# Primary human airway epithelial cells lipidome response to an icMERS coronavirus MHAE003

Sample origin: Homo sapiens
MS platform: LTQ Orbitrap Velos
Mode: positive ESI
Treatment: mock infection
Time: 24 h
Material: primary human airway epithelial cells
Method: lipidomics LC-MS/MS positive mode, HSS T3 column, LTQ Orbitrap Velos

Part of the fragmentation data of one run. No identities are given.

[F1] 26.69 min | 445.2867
225.1271:36
333.1612:42
389.2242:999
445.2866:477

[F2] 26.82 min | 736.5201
171.2082:391
227.2509:999
227.9105:118
431.3980:31
487.5402:45
718.8047:171
719.6925:927

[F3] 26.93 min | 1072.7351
227.2669:999
227.8801:73
287.3447:60
331.4014:42
359.4020:155
487.5586:43
531.6188:37
591.6482:32
829.8361:50
857.9166:64
901.9905:31
1037.0222:62
1054.5934:83
1055.9575:644

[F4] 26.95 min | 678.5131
125.0000:35
184.0732:999
309.2790:55
388.3313:40
427.3544:31
470.4082:69
475.3991:50
501.4143:49
517.4094:91
524.3906:82
534.3628:74
557.4767:128
566.3886:104
573.4717:67
631.5195:56
646.4882:504
678.5143:437

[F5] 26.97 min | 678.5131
184.1566:205
309.2084:50
475.5752:32
517.5973:87
524.5280:55
555.7136:38
557.6594:102
566.5562:999
573.6814:120
603.7061:50
615.6723:44
631.8447:74
646.6641:373
660.7603:128
661.7294:323
663.7866:33
670.2244:54

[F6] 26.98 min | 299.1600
149.1244:856
243.2448:999
244.1310:51
271.2904:43

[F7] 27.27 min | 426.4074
137.1638:34
239.2674:57
240.2686:39
312.3806:41
363.4154:222
366.4452:196
367.3238:40
370.3997:445
384.4747:42
390.4611:93
407.6614:122
409.4873:999

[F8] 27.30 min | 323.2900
109.1345:465
124.8876:409
137.1725:623
151.1600:474
179.2022:689
181.1242:305
183.2079:464
197.1529:570
201.2579:195
211.1939:319
267.3284:999
267.9563:186
306.2744:305

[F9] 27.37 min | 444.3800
139.1682:43
154.9384:40
239.1339:39
255.1451:35
293.2343:68
311.3887:260
317.1946:90
318.2952:114
332.3678:63
342.7200:38
351.3709:48
360.3299:53
365.3110:51
372.4344:102
381.3962:137
384.4531:71
386.4655:187
387.4392:68
388.4364:270
398.4741:71
399.3891:298
402.6683:50
408.4995:92
409.4799:75
410.4023:44
425.8079:181
426.4705:999
427.3970:454

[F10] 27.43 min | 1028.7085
227.2374:999
227.8942:121
243.3071:57
359.3829:50
375.3790:37
487.4799:45
503.6057:30
531.5840:36
829.8466:35
1011.3103:102
1011.9454:707

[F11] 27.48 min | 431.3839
149.1521:48
163.2027:69
173.2035:274
191.2155:54
209.2678:74
244.2133:999
245.2094:73
320.9961:56
343.2138:47
375.3804:36
385.6922:40
413.4401:152

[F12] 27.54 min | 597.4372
421.3599:50
435.4342:40
453.4504:38
471.4310:43
476.5276:50
494.2483:36
499.5956:56
503.6736:36
509.6142:73
523.6260:115
525.8098:35
534.6708:85
537.5547:156
538.6631:37
539.6946:145
540.6484:42
541.5322:124
551.5363:62
552.5433:144
553.5039:33
561.7455:49
565.5723:81
572.4553:98
573.1841:34
578.7084:54
579.6396:558
580.5758:999
589.0383:62

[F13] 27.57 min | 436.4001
391.4835:999

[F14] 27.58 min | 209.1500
95.1282:80
111.1365:47
125.1376:40
147.1573:50
149.1679:199
152.1535:39
153.1920:56
163.1748:140
167.1820:62
173.1899:566
173.8907:77
191.1997:999
192.0914:146

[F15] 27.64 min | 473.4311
244.1847:139
291.0620:39
389.2037:39
399.3200:81
416.4241:58
417.4266:723
418.4616:44
428.4938:73
455.5571:999
456.4902:282
464.7402:44

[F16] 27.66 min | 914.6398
311.3782:349
897.8251:999

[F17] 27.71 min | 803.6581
449.6642:152
510.5591:104
585.7931:107
604.9202:135
612.1419:110
617.7577:136
618.7333:170
619.6948:163
629.5703:129
690.7565:120
691.8014:407
705.6062:111
713.5007:111
715.8081:144
717.7975:149
718.7559:132
719.6324:250
729.9019:239
740.8721:107
743.7583:216
744.8400:129
766.0369:99
771.9310:240
774.2751:112
785.7965:999
786.9694:276
788.3112:134
792.3317:184

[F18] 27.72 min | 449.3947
149.1948:43
151.1797:45
167.1790:32
225.1370:155
281.2819:32
296.3410:34
327.3881:53
336.4043:40
337.4130:999
351.4342:217
365.3893:47
392.7729:158
393.4090:222
432.4971:149
433.2877:73

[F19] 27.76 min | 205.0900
135.1128:999
149.1388:197

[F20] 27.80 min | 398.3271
211.1836:313
307.3459:999
336.7000:270
345.4239:841
362.8586:645
382.7317:685

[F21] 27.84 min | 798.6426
391.4205:124
469.4686:135
515.6912:123
542.5641:214
566.6792:124
650.7313:140
657.8420:550
659.5471:192
686.8639:248
693.7291:140
697.7302:137
713.5117:161
735.6505:280
738.8569:234
739.8267:555
740.7655:305
742.5679:148
745.8292:175
753.3245:246
754.3116:200
755.2736:174
755.8990:130
763.8640:176
765.1921:133
768.6709:125
780.7649:884
781.7622:999
790.3054:234

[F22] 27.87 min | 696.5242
171.1940:999
303.2867:72
430.3830:33
511.6862:88
553.6841:57
581.7662:61
594.6299:66
595.6309:54
597.6993:49
598.7758:65
599.7344:49
611.5187:97
618.8539:34
622.7829:38
623.6267:34
633.7548:43
636.7380:131
637.7210:86
638.6298:267
651.0721:32
655.6143:42
661.6967:42
663.7179:33
664.8225:33
675.5347:45
677.8427:38
678.7276:262
679.7450:339

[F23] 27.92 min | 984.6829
199.2166:171
227.2677:999
228.0496:35
331.4085:46
359.3594:55
459.4601:33
487.4574:48
503.5247:36
741.8223:32
966.8350:67
967.9139:473

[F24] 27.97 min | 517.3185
95.0855:912
109.1015:702
109.9572:584
123.1166:631
128.8488:430
137.1312:571
148.0104:577
173.1816:521
226.2315:566
251.0464:999
311.2966:891
491.3126:562

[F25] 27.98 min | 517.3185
312.2744:37
359.3561:37
373.7526:64
376.7458:40
377.3878:179
387.4724:83
391.3665:154
419.4751:50
429.7372:60
445.5048:80
454.0135:51
454.6793:67
455.7455:47
457.5565:121
458.6862:47
459.6696:150
461.5304:179
470.7532:39
471.5729:68
473.5552:65
474.4949:37
475.5664:55
482.5507:65
485.7241:41
498.5974:276
499.5655:999
500.4572:174
509.0146:82

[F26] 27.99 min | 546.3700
255.3030:54
333.1121:46
434.4342:61
447.6742:56
448.6711:74
455.4440:80
459.4953:691
460.7451:57
461.4403:106
472.6529:45
473.6898:46
483.5618:188
485.8769:60
487.4843:160
489.4441:117
490.4454:106
499.7136:57
501.5968:175
504.6086:49
510.4687:101
511.5117:124
516.6962:39
518.6611:66
527.6571:384
528.6481:887
529.5237:999
530.4156:64
538.1028:92

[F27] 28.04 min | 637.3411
165.0311:137
241.0622:74
297.1250:124
353.1877:970
525.2183:250
581.2807:991
637.3427:999

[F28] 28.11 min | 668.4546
210.2311:999
210.9433:108
594.6467:75
595.7414:80
649.7398:30
650.7607:97
651.7355:32

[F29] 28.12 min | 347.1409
189.2167:35
206.1887:55
207.2351:51
263.3318:45
291.1714:999
291.9982:36

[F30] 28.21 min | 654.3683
195.1394:108
196.2411:999
197.1268:40
447.4371:38
569.4742:32
582.0024:71
582.8741:187
591.7029:52
594.6572:95
595.7100:138
596.6667:67
597.5865:278
598.4727:249
622.5485:35
636.5204:258
637.5360:434
645.3422:85

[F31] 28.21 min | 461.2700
123.0802:32
348.1447:61
349.1479:97
403.2037:35
404.2071:305
405.2093:999
443.3974:31
461.2704:181

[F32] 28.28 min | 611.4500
109.1014:33
133.0859:36
149.0450:145
167.0555:54
199.1327:145
213.1483:138
221.0842:213
222.0846:98
239.0948:137
240.0958:70
281.0517:76
282.0524:74
285.0101:129
286.0097:74
299.0616:139
300.0620:130
309.2788:332
355.0699:690
356.0702:999
376.3067:35
400.9864:32
401.9838:76
415.0361:43
416.0369:80
419.9949:52
490.0538:56
611.4443:32

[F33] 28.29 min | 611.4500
355.1768:223
356.1809:298
553.7200:36
578.3249:32
587.2259:52
593.7541:75
594.6228:999
595.5659:56

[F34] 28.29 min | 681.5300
133.0860:369
177.1120:133
184.0733:90
221.1380:31
510.3699:211
594.4261:999
681.5330:271

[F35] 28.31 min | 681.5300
547.2145:44
594.6309:999
663.7249:76
664.7499:35
673.1096:270
673.7476:67

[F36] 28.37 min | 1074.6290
470.2425:45
549.5676:223
584.5468:42
609.5985:57
706.7686:52
723.8588:39
732.6194:54
770.5557:52
790.7867:37
792.7798:36
798.7773:44
833.6587:999
838.6981:36
895.9125:79
907.3698:37
912.7876:50
929.7699:40
936.5693:44
973.4824:91
989.5797:256
1017.2748:199
1032.4890:48
1036.8684:88
1039.1666:98
1043.1534:39
1056.4620:179
1057.1428:115
1058.0112:85

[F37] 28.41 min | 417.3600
131.0985:52
149.1534:79
167.0930:271
361.3260:999
399.4638:144

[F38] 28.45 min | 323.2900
111.1522:242
113.1542:63
123.1250:310
137.1599:381
141.0646:177
151.1674:306
153.1943:80
155.0629:209
177.2136:70
179.2271:448
183.2078:361
211.2372:459
239.2701:999
265.3306:131
278.0302:143
293.3338:91
295.3060:71

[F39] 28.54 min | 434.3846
123.1319:50
149.1504:58
322.1855:33
323.0108:88
375.4520:32
376.4039:79
378.4570:72
416.4974:833
417.4705:999
418.3847:32

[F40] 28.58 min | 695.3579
311.3581:35
481.4898:66
537.5659:214
555.5040:66
571.5646:69
574.6685:34
579.6414:38
583.4243:104
593.5455:885
594.6191:999
595.6949:811
596.7749:181
597.6105:136
607.5985:43
610.6084:45
611.6337:52
621.6364:90
634.6034:86
635.7762:186
636.7373:71
637.6223:160
639.5327:997
640.3171:38
659.6923:58
676.7452:199
677.6483:576
678.5812:59
686.9654:32

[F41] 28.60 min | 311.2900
113.1534:203
121.0175:161
137.1065:521
143.1898:999
177.2166:399
209.0987:178
237.2827:390
251.2718:542
294.0764:665

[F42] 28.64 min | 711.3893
387.4542:67
577.6215:75
581.7747:62
594.5964:284
595.6498:999
596.6923:175
599.8085:73
613.8856:93
614.8734:86
623.7187:93
626.1716:139
626.7808:67
635.7773:85
636.9183:68
637.6833:188
647.8541:70
651.1238:138
651.9005:145
652.7966:63
653.5961:641
655.0646:83
655.7766:72
672.7574:71
674.8007:111
675.6733:92
692.8907:262
693.7737:583
694.6997:261

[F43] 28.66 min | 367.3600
99.1333:252
109.1443:772
123.1496:999
137.1676:631
139.1112:195
141.0949:286
149.1832:280
181.2200:168
193.2419:816
247.2670:163
251.3132:270
253.2758:263
255.2151:519
265.2738:523
293.3577:280
311.3172:454
321.3863:292

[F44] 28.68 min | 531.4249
140.1069:259
265.1769:125
377.3023:97
404.2766:107
419.3000:999
531.4254:539

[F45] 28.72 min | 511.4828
199.2221:41
240.1752:42
255.2613:59
269.3321:61
361.1775:52
371.4065:71
381.3986:67
385.4444:221
393.1859:63
426.4753:90
427.4826:263
437.5359:52
438.5026:184
439.6618:38
448.4866:112
450.5366:58
451.5544:147
453.2266:151
454.4513:75
455.4540:158
465.5081:55
466.5423:60
467.4900:34
469.4729:45
475.5744:146
479.4686:132
493.4947:999
494.5777:343

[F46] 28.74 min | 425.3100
135.0803:14
140.1434:335
141.1467:182
149.0598:14
177.1271:34
217.1585:21
225.1822:24
233.1537:12
285.1846:21
325.2331:19
341.2473:115
369.2429:71
397.3102:23
425.3047:999

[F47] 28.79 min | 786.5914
133.0859:102
184.0732:487
311.2944:999

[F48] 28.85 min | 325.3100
109.1373:567
111.1373:498
123.1268:728
125.1529:470
135.1430:246
139.1610:210
149.1889:680
151.1756:384
153.1779:198
166.1755:184
167.1772:234
180.2127:200
181.1931:291
191.2274:999
199.2335:214
213.2443:253
249.3088:479
265.3125:248
269.2699:786
280.2783:284
308.3609:517

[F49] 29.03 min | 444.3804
109.1012:514
127.1114:37
282.3149:34
296.3309:422
300.3258:999
311.2946:145
331.1448:38
332.1490:50
356.3509:32
370.3690:31
386.3650:51
387.2059:31
387.2377:36
388.2092:204
408.4188:53
426.4303:463

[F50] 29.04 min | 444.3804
223.1987:110
224.2530:71
318.2969:86
384.4157:71
386.4635:288
387.4252:129
388.3428:522
399.4659:39
409.4314:48
426.4865:999
427.4634:149

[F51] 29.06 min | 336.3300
139.0998:428
147.1308:483
164.1681:784
165.1455:291
178.2151:999
179.1960:269
223.1908:321
238.2678:353
294.2910:347
300.3721:448
308.3683:264
